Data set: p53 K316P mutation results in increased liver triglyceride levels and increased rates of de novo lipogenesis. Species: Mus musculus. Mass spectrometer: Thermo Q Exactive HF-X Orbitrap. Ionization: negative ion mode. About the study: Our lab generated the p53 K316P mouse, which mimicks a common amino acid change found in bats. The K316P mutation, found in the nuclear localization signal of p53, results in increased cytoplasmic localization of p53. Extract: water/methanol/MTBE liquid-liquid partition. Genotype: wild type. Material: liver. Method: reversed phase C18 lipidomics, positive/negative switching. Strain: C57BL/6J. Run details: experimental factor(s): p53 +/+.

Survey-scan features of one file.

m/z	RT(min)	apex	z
648.047	14.05	1.5e5	-
374.989	14.05	1.5e5	-
361.010	14.05	1.1e5	-
409.312	14.05	1.0e5	-
302.988	14.05	1.0e5	-
230.987	14.05	6.9e4	-
724.486	14.08	8.6e5	-
341.109	14.08	6.8e5	-
899.736	14.08	6.7e5	1
925.752	14.08	6.0e5	1
723.479	14.08	5.4e5	-
431.013	14.08	1.2e5	-
371.014	14.08	1.1e5	-
493.049	14.08	9.8e4	-
328.984	14.08	9.8e4	-
265.010	14.08	8.9e4	-
526.995	14.08	8.3e4	-
384.992	14.08	7.8e4	-
388.986	14.08	7.3e4	-
242.176	14.10	5.3e5	-
540.090	14.10	3.7e5	-
535.547	14.10	1.8e5	-
1171.755	14.10	1.4e5	-
499.002	14.10	1.3e5	-
512.998	14.10	1.2e5	-
487.002	14.10	9.6e4	-
425.023	14.10	9.0e4	-
401.042	14.10	8.5e4	-
726.503	14.12	1.2e6	2
740.013	14.12	6.1e5	-
976.835	14.12	5.4e5	1
949.751	14.12	3.4e5	-
975.766	14.12	2.7e5	-
1166.876	14.12	2.0e5	2
254.987	14.12	1.8e5	-
951.764	14.12	1.7e5	-
752.518	14.12	1.7e5	2
1140.863	14.12	1.5e5	-
268.985	14.12	1.4e5	-
669.053	14.12	1.3e5	-
219.845	14.12	1.2e5	-
507.008	14.12	1.2e5	-
466.996	14.12	1.0e5	-
567.007	14.12	1.0e5	-
483.027	14.12	9.4e4	-
736.486	14.12	8.7e4	-
397.029	14.12	7.3e4	-
700.488	14.15	9.7e5	2
1153.869	14.15	2.1e5	2
1432.011	14.15	2.1e5	-
898.607	14.15	1.7e5	-
1405.994	14.15	1.7e5	-
1179.883	14.15	1.5e5	-
615.047	14.15	1.3e5	-
419.033	14.15	1.2e5	-
459.008	14.15	9.9e4	-
422.990	14.15	9.4e4	-
310.994	14.15	9.4e4	-
403.020	14.15	8.7e4	-
465.055	14.15	8.0e4	-
367.907	14.15	7.9e4	-
1506.042	14.17	6.0e5	1
1502.008	14.17	5.0e5	-
1529.027	14.17	2.3e5	-
415.001	14.17	1.8e5	-
427.020	14.17	1.2e5	-
535.002	14.17	1.2e5	-
353.004	14.17	1.1e5	-
331.021	14.17	9.3e4	-
527.053	14.17	9.1e4	-
795.576	14.17	7.3e4	-
1472.964	14.19	4.1e5	-
1491.954	14.19	2.7e5	1
1517.966	14.19	2.7e5	1
423.008	14.19	1.6e5	-
964.138	14.19	1.4e5	-
495.008	14.19	1.4e5	-
1543.982	14.19	1.4e5	-
497.024	14.19	1.2e5	-
587.015	14.19	1.2e5	-
447.027	14.19	1.1e5	-
410.989	14.19	1.0e5	-
295.001	14.19	7.6e4	-
308.998	14.21	1.4e5	-
1466.960	14.21	1.3e5	-
828.576	14.21	1.3e5	-
473.023	14.21	8.9e4	-
571.021	14.21	8.4e4	-
1121.923	14.24	7.1e5	1
1799.117	14.24	5.2e5	1
1469.948	14.24	5.1e5	-
863.551	14.24	3.8e5	-
1061.902	14.24	1.9e5	-
835.534	14.24	1.3e5	-
529.011	14.24	1.2e5	-
565.012	14.24	1.2e5	-
499.021	14.24	1.1e5	-
276.991	14.24	1.0e5	-
470.989	14.24	9.4e4	-
577.593	14.24	8.7e4	-
832.666	14.24	7.8e4	-
1035.885	14.26	5.8e5	1
927.948	14.26	2.4e5	-
545.005	14.26	1.8e5	-
373.011	14.26	1.6e5	-
1415.999	14.26	1.5e5	-
1185.834	14.26	1.3e5	-
533.043	14.26	1.2e5	-
500.998	14.26	1.2e5	-
861.613	14.26	1.2e5	-
503.015	14.26	1.1e5	-
886.554	14.26	1.1e5	-
476.998	14.26	9.1e4	-
530.988	14.26	8.5e4	-
633.656	14.26	8.5e4	-
562.994	14.26	8.0e4	-
257.005	14.26	7.9e4	-
311.013	14.26	7.5e4	-
954.851	14.28	3.4e5	1
1086.882	14.28	1.9e5	-
549.563	14.28	1.5e5	-
1443.018	14.28	1.4e5	-
561.037	14.28	1.3e5	-
482.989	14.28	1.1e5	-
581.025	14.28	1.1e5	-
529.031	14.28	1.1e5	-
469.285	14.28	1.0e5	-
259.000	14.28	9.2e4	-
417.035	14.28	8.7e4	-
283.265	14.28	8.7e4	-
489.037	14.28	8.6e4	-
387.007	14.28	8.1e4	-
1009.871	14.30	8.1e5	1
1048.848	14.30	1.8e5	-
863.618	14.30	1.6e5	-
316.984	14.30	1.6e5	-
517.011	14.30	1.2e5	-
394.995	14.30	1.2e5	-
290.987	14.30	1.2e5	-
515.033	14.30	1.2e5	-
272.996	14.30	1.0e5	-
531.027	14.30	9.4e4	-
384.992	14.30	8.6e4	-
303.007	14.30	7.0e4	-
928.836	14.33	4.6e5	1
492.992	14.33	1.2e5	-
513.036	14.33	1.1e5	-
485.024	14.33	1.1e5	-
395.013	14.33	1.1e5	-
387.026	14.35	1.8e5	-
264.991	14.35	1.7e5	-
469.011	14.35	1.1e5	-
220.984	14.35	1.1e5	-
535.021	14.35	1.1e5	-
483.046	14.35	1.0e5	-
299.260	14.35	1.0e5	-
450.983	14.35	9.9e4	-
581.049	14.35	8.6e4	-
1405.001	14.37	1.3e6	1
391.001	14.37	1.8e5	-
343.000	14.37	1.3e5	-
680.985	14.37	1.1e5	-
456.992	14.37	1.0e5	-
543.027	14.37	1.0e5	-
601.031	14.37	9.9e4	-
488.998	14.37	8.7e4	-
269.003	14.37	8.1e4	-
901.752	14.40	7.8e5	-
701.495	14.40	7.1e5	2
242.176	14.40	6.2e5	1
927.768	14.40	4.8e5	1
714.504	14.40	4.4e5	2
565.049	14.40	1.4e5	-
382.995	14.40	1.2e5	-
485.005	14.40	1.2e5	-
409.030	14.40	1.1e5	-
563.578	14.40	1.1e5	-
387.116	14.40	1.1e5	-
218.988	14.40	1.0e5	-
502.995	14.40	1.0e5	-
389.005	14.40	9.9e4	-
231.005	14.40	7.5e4	-
1431.016	14.42	7.7e5	1
723.480	14.42	3.9e5	2
725.492	14.42	2.2e5	2
1110.926	14.42	1.6e5	-
436.985	14.42	1.2e5	-
651.027	14.42	1.1e5	-
367.001	14.42	1.0e5	-
507.008	14.42	9.8e4	-
1004.867	14.44	7.0e5	1
1083.907	14.44	5.9e5	-
223.028	14.44	1.3e5	-
421.011	14.44	1.2e5	-
383.014	14.44	1.1e5	-
347.013	14.44	1.0e5	-
355.020	14.44	9.1e4	-
457.010	14.44	9.0e4	-
497.024	14.44	8.9e4	-
454.995	14.44	8.6e4	-
379.020	14.44	8.1e4	-
461.043	14.44	6.3e4	-
727.510	14.46	1.8e5	2
433.011	14.46	1.5e5	-
447.008	14.46	1.2e5	-
851.566	14.46	1.1e5	-
861.624	14.46	9.2e4	-
521.023	14.46	8.5e4	-
369.036	14.46	8.2e4	-
1508.059	14.49	5.3e5	1
1457.030	14.49	4.8e5	1
862.626	14.49	3.7e5	-
1530.037	14.49	1.5e5	1
591.610	14.49	1.4e5	-
366.982	14.49	1.3e5	-
397.010	14.49	1.3e5	-
470.989	14.49	1.2e5	-
256.985	14.49	9.8e4	-
1471.961	14.51	3.1e5	-
458.989	14.51	1.4e5	-
1798.218	14.51	1.3e5	-
334.994	14.51	1.2e5	-
791.544	14.51	1.1e5	-
515.033	14.51	1.1e5	-
497.005	14.51	1.1e5	-
279.006	14.51	1.0e5	-
280.940	14.51	9.5e4	-
463.040	14.51	8.1e4	-
204.989	14.53	1.9e5	-
1497.976	14.53	1.2e5	-
313.239	14.53	1.1e5	-
399.026	14.53	7.8e4	-
1063.918	14.55	6.5e5	1
1191.926	14.55	2.6e5	-
969.995	14.55	2.0e5	-
1113.909	14.55	1.8e5	-
401.004	14.55	1.6e5	-
411.007	14.55	1.4e5	-
350.126	14.55	1.3e5	-
477.017	14.55	1.1e5	-
283.264	14.55	1.1e5	-
385.010	14.55	1.0e5	-
499.002	14.55	9.9e4	-
930.852	14.58	1.1e6	1
1114.912	14.58	3.6e5	1
920.822	14.58	2.1e5	-
537.018	14.58	1.6e5	-
717.750	14.58	1.5e5	-
255.233	14.58	1.4e5	-
439.020	14.58	1.2e5	-
354.204	14.58	1.1e5	-
573.332	14.58	1.1e5	-
388.985	14.58	6.8e4	-
904.835	14.60	1.2e6	1
1087.893	14.60	5.1e5	-
1165.910	14.60	4.3e5	-
333.136	14.60	1.6e5	-
451.039	14.60	1.4e5	-
964.137	14.60	1.2e5	-
1765.950	14.60	1.1e5	-
744.553	14.60	1.1e5	-
259.018	14.60	1.1e5	-
469.284	14.60	9.9e4	-
491.014	14.60	9.7e4	-
232.984	14.60	9.4e4	-
547.002	14.60	8.8e4	-
956.866	14.62	4.5e5	1
1696.220	14.62	3.5e5	1
437.023	14.62	1.7e5	-
350.989	14.62	1.5e5	-
377.004	14.62	1.2e5	-
492.992	14.62	1.1e5	-
669.053	14.62	9.9e4	-
431.033	14.62	8.7e4	-
373.069	14.62	7.4e4	-
455.032	14.62	6.8e4	-
278.987	14.65	1.3e5	-
345.016	14.65	1.2e5	-
449.023	14.65	1.2e5	-
515.052	14.65	1.1e5	-
479.033	14.65	9.8e4	-
214.993	14.65	9.6e4	-
463.020	14.65	9.5e4	-
387.006	14.65	8.0e4	-
236.996	14.67	1.6e5	-
577.594	14.67	1.5e5	-
1216.830	14.67	1.5e5	-
889.603	14.67	1.3e5	-
319.000	14.67	1.3e5	-
361.010	14.67	1.2e5	-
489.017	14.67	1.2e5	-
349.010	14.67	1.1e5	-
567.008	14.67	1.0e5	-
434.989	14.67	9.2e4	-
337.010	14.67	8.7e4	-
409.312	14.67	8.1e4	-
324.991	14.69	1.4e5	-
541.032	14.69	1.1e5	-
329.004	14.69	1.1e5	-
387.116	14.69	1.0e5	-
513.017	14.69	1.0e5	-
342.981	14.69	9.2e4	-
475.020	14.69	9.1e4	-
530.988	14.69	8.7e4	-
293.003	14.69	7.8e4	-
441.033	14.69	6.9e4	-
218.721	14.71	2.2e5	-
451.001	14.71	2.1e5	-
249.978	14.71	1.8e5	-
356.998	14.71	1.5e5	-
501.036	14.71	1.5e5	-
447.026	14.71	1.3e5	-
302.988	14.71	1.3e5	-
368.980	14.71	1.2e5	-
451.020	14.71	1.2e5	-
487.001	14.71	1.2e5	-
326.988	14.71	1.2e5	-
354.982	14.71	1.2e5	-
417.017	14.71	1.1e5	-
483.046	14.71	1.0e5	-
497.024	14.71	1.0e5	-
456.992	14.71	1.0e5	-
276.991	14.71	9.9e4	-
294.982	14.71	9.9e4	-
272.996	14.71	9.6e4	-
313.009	14.71	9.3e4	-
517.030	14.71	9.3e4	-
305.023	14.71	8.6e4	-
601.032	14.71	8.5e4	-
1111.937	14.74	7.5e5	1
1536.089	14.74	2.9e5	1
1051.918	14.74	2.3e5	-
351.007	14.74	1.6e5	-
418.995	14.74	1.3e5	-
316.948	14.74	1.2e5	-
454.995	14.74	1.2e5	-
396.991	14.74	1.2e5	-
425.004	14.74	1.2e5	-
547.021	14.74	1.1e5	-
507.008	14.74	1.1e5	-
281.003	14.74	1.0e5	-
407.013	14.74	9.5e4	-
449.005	14.74	9.4e4	-
1228.831	14.74	8.6e4	-
918.852	14.76	3.1e5	1
1418.102	14.76	1.7e5	1
355.000	14.76	1.3e5	-
279.164	14.76	1.3e5	-
535.002	14.76	1.2e5	-
461.024	14.76	1.1e5	-
400.986	14.76	9.6e4	-
478.995	14.76	9.5e4	-
448.986	14.76	8.8e4	-
457.030	14.76	8.4e4	-
421.029	14.76	7.3e4	-
302.221	14.78	2.1e5	-
1716.245	14.78	1.9e5	1
715.040	14.78	1.1e5	-
680.986	14.78	9.8e4	-
1699.228	14.78	9.8e4	-
507.027	14.78	8.9e4	-
703.733	14.78	7.9e4	-
245.004	14.78	7.5e4	-
331.022	14.80	1.4e5	-
513.036	14.80	1.1e5	-
549.017	14.80	1.1e5	-
393.017	14.80	9.3e4	-
343.019	14.80	8.8e4	-
410.989	14.80	8.6e4	-
291.007	14.80	8.4e4	-
303.007	14.80	8.3e4	-
863.521	14.82	4.2e5	1
862.589	14.82	3.5e5	-
831.662	14.82	1.2e5	-
312.992	14.82	1.1e5	-
340.984	14.82	1.1e5	-
466.995	14.82	8.9e4	-
1802.126	14.82	8.3e4	-
424.986	14.82	7.1e4	-
1430.009	14.84	1.6e5	-
515.034	14.84	1.3e5	-
469.285	14.84	1.2e5	-
366.982	14.84	1.2e5	-
476.998	14.84	1.1e5	-
325.009	14.84	1.0e5	-
832.512	14.84	9.9e4	-
500.998	14.84	8.9e4	-
511.040	14.84	8.9e4	-
1193.941	14.86	3.1e5	-
248.961	14.86	2.5e5	-
473.004	14.86	2.0e5	-
864.545	14.86	1.4e5	-
1013.047	14.86	1.1e5	-
312.919	14.86	9.1e4	-
352.985	14.86	7.7e4	-
299.260	14.86	7.6e4	-
364.985	14.86	7.1e4	-
1065.933	14.88	5.9e5	1
1393.223	14.88	3.3e5	-
555.008	14.88	1.6e5	-
